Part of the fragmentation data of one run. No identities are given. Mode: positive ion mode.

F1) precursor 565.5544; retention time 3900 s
dominant [50-100%]: 309.2963 536.6792 547.6728
intermediate [10-50%]: 169.2161 253.2358 281.3044 291.3374 297.2838 537.7009 546.6749

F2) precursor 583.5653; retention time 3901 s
dominant [50-100%]: 283.3297 565.7012
intermediate [10-50%]: 269.2487 284.2913 313.3502 527.4803 548.7419 564.8702 566.6806
minor [0-10%]: 229.1937

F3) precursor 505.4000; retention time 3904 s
dominant [50-100%]: 487.5834 488.5636
intermediate [10-50%]: 151.1836 337.4043 351.4178 379.4574
minor [0-10%]: 165.1779 193.2423 281.2721 295.3356

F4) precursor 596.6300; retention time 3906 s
dominant [50-100%]: 283.2915 578.7477 579.7079
intermediate [10-50%]: 201.1031 267.3073 295.3077 296.3650 560.7169 561.7551 577.7943

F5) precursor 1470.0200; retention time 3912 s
dominant [50-100%]: 869.5615 879.6149 897.6422
intermediate [10-50%]: 847.7712 851.6768 853.5646 871.6300 877.6310 895.5255 1451.7891

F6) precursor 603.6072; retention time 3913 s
dominant [50-100%]: 585.7123
intermediate [10-50%]: 252.2805 379.3943 393.4137 421.4716 435.4522 449.4733 463.5356 477.5436 519.6089

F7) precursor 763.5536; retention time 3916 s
dominant [50-100%]: 184.0732
intermediate [10-50%]: 185.0768 233.1534 651.4976 707.5604 735.6276
minor [0-10%]: 437.3407 465.3354 525.3565 650.4887

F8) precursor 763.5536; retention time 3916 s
dominant [50-100%]: 735.7733 745.7928
intermediate [10-50%]: 184.0491 651.6257 707.7047
minor [0-10%]: 493.4384 578.6656 622.7852 745.0826

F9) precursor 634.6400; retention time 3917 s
dominant [50-100%]: 616.7229
intermediate [10-50%]: 264.3130 265.2788 266.2674 604.7617 615.7729
minor [0-10%]: 282.3118 283.2982 603.8694 617.4005

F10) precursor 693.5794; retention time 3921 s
dominant [50-100%]: 567.5431 676.7275
intermediate [10-50%]: 423.3280 635.7062 637.5982 674.9292 675.7578
minor [0-10%]: 395.4150 566.9266 658.7284

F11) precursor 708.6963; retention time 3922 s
dominant [50-100%]: 597.4420 653.5037
intermediate [10-50%]: 358.3670 359.3707 401.2223 541.3788
minor [0-10%]: 457.2853 471.3019 485.3183 583.4258

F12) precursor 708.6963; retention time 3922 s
dominant [50-100%]: 653.6562
intermediate [10-50%]: 582.4630 691.7871
minor [0-10%]: 358.4275 439.3601 581.5141 583.5373 651.8044 690.9398 692.7972

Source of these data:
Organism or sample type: Homo sapiens
MS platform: LTQ Orbitrap Velos
Sample: method: lipidomics LC-MS/MS, HSST3 column, positive mode; treatment: mock infection (control); material: primary lung fibroblasts; time: 36 h
Project: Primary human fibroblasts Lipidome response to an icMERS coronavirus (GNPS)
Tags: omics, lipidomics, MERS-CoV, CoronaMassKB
